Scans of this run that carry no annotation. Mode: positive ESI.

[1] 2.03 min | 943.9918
m/e | RA
264.109 | 11
463.218 | 28
465.199 | 11
466.552 | 22
535.741 | 16
539.295 | 23
607.862 | 15
622.048 | 22
624.949 | 17
742.983 | 15
770.920 | 20
813.013 | 15
881.184 | 10
907.306 | 7
921.997 | 5
944.000 | 100

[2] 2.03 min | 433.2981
m/e | RA
164.984 | 16
179.004 | 21
194.993 | 13
210.989 | 33
229.000 | 16
244.947 | 20
249.084 | 19
263.085 | 17
290.107 | 16
297.089 | 13
303.978 | 13
312.851 | 11
350.852 | 14
350.914 | 11
390.225 | 15
390.974 | 14
406.200 | 14
433.295 | 100

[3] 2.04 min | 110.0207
m/e | RA
87.001 | 24
88.002 | 25
98.012 | 19
99.014 | 51
110.023 | 100

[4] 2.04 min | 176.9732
m/e | RA
96.959 | 11
106.993 | 17
116.974 | 41
117.937 | 20
125.010 | 17
132.001 | 5
150.012 | 8
151.984 | 14
158.004 | 100
158.966 | 24
158.996 | 11
159.023 | 13
170.109 | 19

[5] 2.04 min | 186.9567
m/e | RA
89.942 | 20
100.959 | 22
119.978 | 20
128.097 | 25
128.939 | 21
129.118 | 26
129.950 | 31
135.946 | 39
141.957 | 24
142.086 | 29
145.105 | 53
145.928 | 25
158.117 | 21
163.114 | 100
164.117 | 22
165.114 | 34
165.133 | 24
169.109 | 20

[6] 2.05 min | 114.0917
m/e | RA
86.059 | 9
114.093 | 100

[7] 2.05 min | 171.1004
m/e | RA
100.968 | 12
108.960 | 13
128.972 | 15
129.936 | 13
130.010 | 18
130.964 | 10
148.020 | 25
150.016 | 18
150.122 | 5
153.959 | 14
171.099 | 100

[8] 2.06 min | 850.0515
m/e | RA
236.961 | 7
258.953 | 5
319.940 | 6
320.918 | 7
339.959 | 7
359.952 | 10
431.955 | 6
480.175 | 5
564.896 | 5
586.958 | 6
605.245 | 5
638.147 | 6
675.981 | 25
736.295 | 7
775.384 | 6
807.996 | 100
809.010 | 18
850.053 | 25

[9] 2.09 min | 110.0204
m/e | RA
87.004 | 71
89.007 | 14
98.969 | 5
99.004 | 4
99.022 | 15
110.019 | 100

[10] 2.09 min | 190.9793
m/e | RA
107.959 | 18
121.967 | 52
131.962 | 22
144.040 | 16
144.981 | 32
146.040 | 9
146.980 | 25
148.956 | 17
149.953 | 100
155.146 | 28
163.112 | 18
167.137 | 5
167.969 | 27
172.029 | 41
186.045 | 24

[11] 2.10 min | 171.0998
m/e | RA
84.961 | 14
99.009 | 18
107.963 | 18
112.962 | 10
120.023 | 13
130.007 | 52
148.017 | 70
153.128 | 13
171.101 | 100

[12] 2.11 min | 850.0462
m/e | RA
246.917 | 6
291.908 | 7
318.961 | 6
319.906 | 6
324.930 | 11
328.966 | 7
411.940 | 5
431.963 | 8
483.931 | 6
527.288 | 5
535.625 | 6
675.985 | 6
676.984 | 6
686.184 | 5
807.918 | 9
808.000 | 100
809.008 | 18
850.054 | 22

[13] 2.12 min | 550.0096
m/e | RA
115.962 | 19
133.973 | 13
156.997 | 20
206.135 | 18
263.121 | 21
325.866 | 17
339.212 | 15
367.023 | 16
372.872 | 16
405.959 | 23
452.806 | 14
496.473 | 20
497.136 | 13
509.482 | 14
509.899 | 14
527.003 | 100
537.970 | 14
538.501 | 31

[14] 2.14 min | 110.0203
m/e | RA
87.007 | 28
90.009 | 47
96.014 | 3
99.012 | 95
107.019 | 20
110.022 | 100

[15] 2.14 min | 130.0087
m/e | RA
119.058 | 6
130.007 | 100

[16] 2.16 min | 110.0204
m/e | RA
82.928 | 15
87.004 | 36
90.007 | 23
96.009 | 90
110.022 | 100

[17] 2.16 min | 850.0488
m/e | RA
138.104 | 8
241.950 | 6
256.993 | 6
299.955 | 6
319.932 | 6
360.934 | 6
409.940 | 6
451.944 | 7
505.981 | 6
559.961 | 6
600.107 | 6
635.971 | 9
676.014 | 8
808.003 | 100
808.999 | 16
848.069 | 9
848.532 | 7
850.057 | 27

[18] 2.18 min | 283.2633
m/e | RA
85.106 | 100
95.084 | 42
97.063 | 50
99.120 | 51
111.115 | 35
113.097 | 38
113.135 | 46
140.118 | 39
166.890 | 22
168.052 | 29
214.917 | 20
224.984 | 50
242.945 | 34
249.086 | 40
254.953 | 27
265.256 | 49
267.140 | 35

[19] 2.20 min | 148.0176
m/e | RA
78.997 | 19
106.006 | 23
108.025 | 15
121.033 | 21
122.019 | 17
123.964 | 88
130.008 | 100
148.018 | 66

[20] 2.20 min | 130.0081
m/e | RA
87.004 | 21
88.983 | 30
99.013 | 28
101.060 | 18
109.043 | 8
111.020 | 24
112.011 | 15
120.021 | 13
130.009 | 100

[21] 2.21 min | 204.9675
m/e | RA
102.055 | 18
104.061 | 35
117.948 | 43
127.998 | 26
128.952 | 36
158.003 | 46
163.011 | 39
163.939 | 42
163.957 | 42
186.114 | 29
186.969 | 100
188.130 | 41

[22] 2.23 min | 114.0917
m/e | RA
90.952 | 10
114.090 | 100

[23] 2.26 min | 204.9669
m/e | RA
96.958 | 40
102.054 | 44
113.961 | 27
117.935 | 40
118.944 | 45
141.095 | 35
143.112 | 6
145.933 | 18
146.958 | 29
162.946 | 29
176.005 | 25
176.970 | 22
185.955 | 10
186.958 | 100
204.966 | 31

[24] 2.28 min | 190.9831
m/e | RA
103.957 | 17
105.962 | 42
121.968 | 100
123.967 | 39
131.962 | 45
146.983 | 27
148.955 | 27
149.957 | 47
159.965 | 17
166.962 | 50
167.980 | 16
170.954 | 11
185.992 | 10

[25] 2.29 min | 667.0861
m/e | RA
156.029 | 9
170.969 | 13
249.988 | 9
250.934 | 9
267.941 | 9
283.020 | 10
295.173 | 10
312.131 | 9
331.969 | 10
353.279 | 11
393.961 | 10
455.985 | 11
475.989 | 8
518.262 | 11
540.015 | 10
583.042 | 8
622.027 | 100
624.026 | 10

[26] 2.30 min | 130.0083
m/e | RA
87.004 | 25
88.980 | 16
98.997 | 11
110.019 | 22
122.970 | 14
130.009 | 100

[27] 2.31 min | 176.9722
m/e | RA
116.978 | 36
118.090 | 17
125.031 | 13
132.003 | 12
135.925 | 14
135.945 | 16
137.074 | 15
150.014 | 38
158.005 | 100
158.052 | 18
158.963 | 26
159.957 | 10
161.047 | 15
173.027 | 11

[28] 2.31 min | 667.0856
m/e | RA
166.110 | 11
267.112 | 7
283.179 | 11
295.193 | 7
315.149 | 8
336.184 | 8
345.831 | 7
392.228 | 8
394.226 | 7
421.201 | 7
428.065 | 13
477.983 | 7
493.381 | 9
527.116 | 11
540.030 | 7
622.033 | 100
623.057 | 19
662.343 | 8

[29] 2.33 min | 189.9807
m/e | RA
105.966 | 100
121.967 | 41
131.959 | 35
133.045 | 9
133.959 | 37
144.980 | 13
145.986 | 24
148.953 | 47
149.955 | 35
163.028 | 27
168.057 | 39
169.965 | 41
173.036 | 39

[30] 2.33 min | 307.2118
m/e | RA
158.076 | 19
180.945 | 28
181.081 | 25
197.952 | 16
207.926 | 15
263.129 | 14
273.988 | 26
289.074 | 15
289.271 | 20
305.249 | 38
307.210 | 100

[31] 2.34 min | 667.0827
m/e | RA
115.089 | 19
187.064 | 11
226.114 | 11
244.125 | 11
248.909 | 12
291.948 | 19
321.949 | 11
350.896 | 10
351.953 | 11
352.154 | 12
414.968 | 13
420.757 | 14
433.527 | 12
486.311 | 12
570.895 | 11
582.938 | 12
622.031 | 100
623.023 | 21

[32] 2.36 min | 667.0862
m/e | RA
123.120 | 8
245.929 | 8
252.129 | 8
267.938 | 8
270.988 | 9
286.158 | 10
289.939 | 7
352.202 | 9
354.191 | 9
408.935 | 9
413.832 | 8
501.894 | 8
601.692 | 11
610.374 | 8
622.029 | 100
623.026 | 15
648.321 | 8
664.217 | 17

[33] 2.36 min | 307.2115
m/e | RA
101.059 | 23
115.112 | 27
140.144 | 27
154.001 | 23
175.876 | 28
206.987 | 24
238.883 | 6
256.002 | 9
268.011 | 22
282.888 | 19
289.188 | 22
290.895 | 21
295.865 | 27
298.924 | 10
307.209 | 100

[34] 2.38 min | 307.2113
m/e | RA
107.070 | 20
121.043 | 14
137.010 | 20
138.006 | 22
160.049 | 11
175.129 | 24
176.877 | 25
206.977 | 34
212.053 | 38
230.943 | 4
239.110 | 26
246.195 | 22
250.010 | 19
289.265 | 18
289.291 | 18
291.184 | 40
305.248 | 69
307.213 | 100

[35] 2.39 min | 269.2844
m/e | RA
81.075 | 14
83.086 | 12
85.099 | 10
95.075 | 8
97.102 | 16
111.116 | 15
112.120 | 9
120.081 | 9
124.013 | 7
124.976 | 9
125.129 | 11
131.068 | 12
183.102 | 13
191.929 | 10
229.207 | 12
234.166 | 7
246.977 | 7
269.284 | 100

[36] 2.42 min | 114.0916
m/e | RA
103.011 | 19
114.091 | 100

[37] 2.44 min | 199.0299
m/e | RA
84.081 | 24
101.113 | 19
106.993 | 22
114.968 | 26
116.975 | 41
130.129 | 7
135.115 | 24
155.109 | 23
158.001 | 100
158.963 | 77
159.967 | 32
176.015 | 29
176.969 | 48
177.976 | 5
181.981 | 25
193.032 | 9

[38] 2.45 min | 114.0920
m/e | RA
113.073 | 17
113.964 | 47
114.012 | 15
114.092 | 100

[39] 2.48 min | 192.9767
m/e | RA
107.958 | 23
123.963 | 64
133.956 | 32
146.987 | 63
150.939 | 26
151.948 | 77
153.949 | 29
169.962 | 100
170.939 | 34
174.991 | 21

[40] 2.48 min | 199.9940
m/e | RA
88.983 | 13
108.960 | 15
116.982 | 17
131.971 | 4
147.967 | 14
153.005 | 14
155.103 | 13
157.168 | 25
158.004 | 100
158.176 | 6
158.891 | 7
158.964 | 78
169.983 | 13
175.972 | 13
176.018 | 43

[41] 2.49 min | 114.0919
m/e | RA
82.004 | 11
114.092 | 100

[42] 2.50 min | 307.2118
m/e | RA
121.011 | 19
122.966 | 36
123.076 | 21
153.007 | 31
163.074 | 22
211.116 | 21
219.138 | 22
234.223 | 27
247.033 | 21
248.899 | 34
266.922 | 23
271.180 | 21
275.133 | 24
279.083 | 27
283.942 | 19
301.169 | 19
304.066 | 20
307.216 | 100

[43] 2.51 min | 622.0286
m/e | RA
184.973 | 4
226.976 | 3
227.931 | 3
245.990 | 3
267.941 | 6
269.940 | 10
292.919 | 4
331.959 | 6
393.959 | 3
420.441 | 5
433.692 | 3
456.016 | 3
475.993 | 4
477.999 | 3
540.001 | 12
540.043 | 4
558.022 | 6
622.032 | 100

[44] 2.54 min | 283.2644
m/e | RA
85.103 | 15
99.114 | 19
135.117 | 21
177.079 | 21
199.144 | 23
208.214 | 16
213.886 | 22
219.084 | 16
225.042 | 21
233.016 | 14
237.153 | 14
237.177 | 23
239.914 | 7
247.105 | 12
248.251 | 12
259.001 | 10
279.140 | 8
283.260 | 100

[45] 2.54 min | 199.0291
m/e | RA
106.990 | 13
120.051 | 15
125.000 | 26
128.969 | 24
138.974 | 26
154.084 | 18
157.163 | 19
157.999 | 100
158.069 | 27
158.965 | 32
159.006 | 13
159.965 | 16
176.972 | 42
176.992 | 21
180.060 | 21
180.992 | 19

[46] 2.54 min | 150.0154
m/e | RA
107.911 | 10
132.005 | 73
133.078 | 25
150.014 | 100

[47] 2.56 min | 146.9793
m/e | RA
86.009 | 27
106.003 | 30
108.959 | 22
113.059 | 32
122.977 | 17
123.962 | 65
128.949 | 21
129.077 | 17
130.009 | 100
130.066 | 5
133.975 | 22
133.992 | 9
144.977 | 21
146.983 | 91

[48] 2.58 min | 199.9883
m/e | RA
96.938 | 25
125.008 | 26
129.955 | 22
135.925 | 18
141.126 | 28
157.950 | 24
157.999 | 100
158.964 | 47
159.963 | 11
160.037 | 21
176.014 | 16
176.032 | 21
177.231 | 7
181.087 | 15
182.168 | 19

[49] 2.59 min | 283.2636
m/e | RA
85.099 | 18
99.118 | 12
137.138 | 16
145.103 | 12
157.097 | 10
169.197 | 11
238.180 | 9
239.146 | 12
264.145 | 16
283.266 | 100

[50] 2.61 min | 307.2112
m/e | RA
96.114 | 12
107.070 | 27
150.047 | 24
219.008 | 17
223.117 | 40
225.104 | 4
238.052 | 30
243.976 | 27
249.191 | 18
260.037 | 17
260.244 | 16
284.044 | 16
305.239 | 26
307.212 | 100

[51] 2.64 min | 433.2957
m/e | RA
128.077 | 42
167.052 | 43
173.089 | 46
193.972 | 40
194.992 | 45
198.988 | 42
210.986 | 100
233.004 | 36
247.017 | 62
262.141 | 42
266.115 | 40
284.996 | 52
299.084 | 38
351.986 | 39
391.112 | 48
392.013 | 37
408.158 | 42
426.823 | 39

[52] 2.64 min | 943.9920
m/e | RA
311.912 | 23
387.921 | 20
534.842 | 19
547.879 | 22
583.723 | 13
602.620 | 17
602.667 | 29
685.004 | 15
705.752 | 27
731.543 | 33
741.907 | 28
771.203 | 21
773.912 | 22
805.833 | 11
837.464 | 20
853.298 | 11
939.121 | 31
944.003 | 100

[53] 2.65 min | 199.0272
m/e | RA
106.988 | 8
115.033 | 32
116.975 | 41
128.951 | 70
138.047 | 31
158.004 | 79
158.054 | 38
158.964 | 100
159.036 | 30
169.966 | 31
176.016 | 94
176.936 | 22
176.981 | 79
179.981 | 4
181.005 | 24
186.113 | 25

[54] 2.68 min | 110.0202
m/e | RA
87.007 | 70
90.008 | 47
96.015 | 21
99.950 | 14
110.019 | 100

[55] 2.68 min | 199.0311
m/e | RA
89.965 | 10
90.947 | 8
96.961 | 11
106.991 | 18
113.963 | 10
115.953 | 10
135.940 | 13
146.961 | 7
153.129 | 5
158.003 | 100
158.963 | 35
163.110 | 6
163.147 | 10
171.992 | 11
174.974 | 10
175.003 | 6
176.016 | 19
176.984 | 19

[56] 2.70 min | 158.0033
m/e | RA
83.089 | 8
97.005 | 6
106.989 | 56
114.096 | 6
114.970 | 5
116.979 | 22
117.935 | 5
124.964 | 4
125.001 | 14
128.951 | 6
148.022 | 7
153.964 | 11
158.003 | 100

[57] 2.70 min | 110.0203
m/e | RA
87.004 | 54
90.008 | 39
90.947 | 40
98.015 | 56
98.942 | 8
99.014 | 83
110.019 | 100

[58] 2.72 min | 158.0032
m/e | RA
77.005 | 21
95.976 | 8
106.993 | 100
113.967 | 15
114.091 | 36
114.967 | 2
116.975 | 90
125.003 | 39
128.951 | 29
131.126 | 20
135.946 | 16
139.113 | 13
146.964 | 13
152.997 | 12
158.001 | 65

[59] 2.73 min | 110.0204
m/e | RA
87.005 | 32
96.890 | 9
99.014 | 20
110.020 | 100

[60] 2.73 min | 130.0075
m/e | RA
88.057 | 17
110.034 | 5
113.063 | 18
119.018 | 23
120.019 | 4
130.007 | 100

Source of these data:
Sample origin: Homo sapiens
Instrument: maXis
This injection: material: saliva; method: C18 reverse phase, ESI positive, maXis; extract: methanol-water (4:1)
Project: Children Saliva
Tags: Saliva Childhood Caries Health
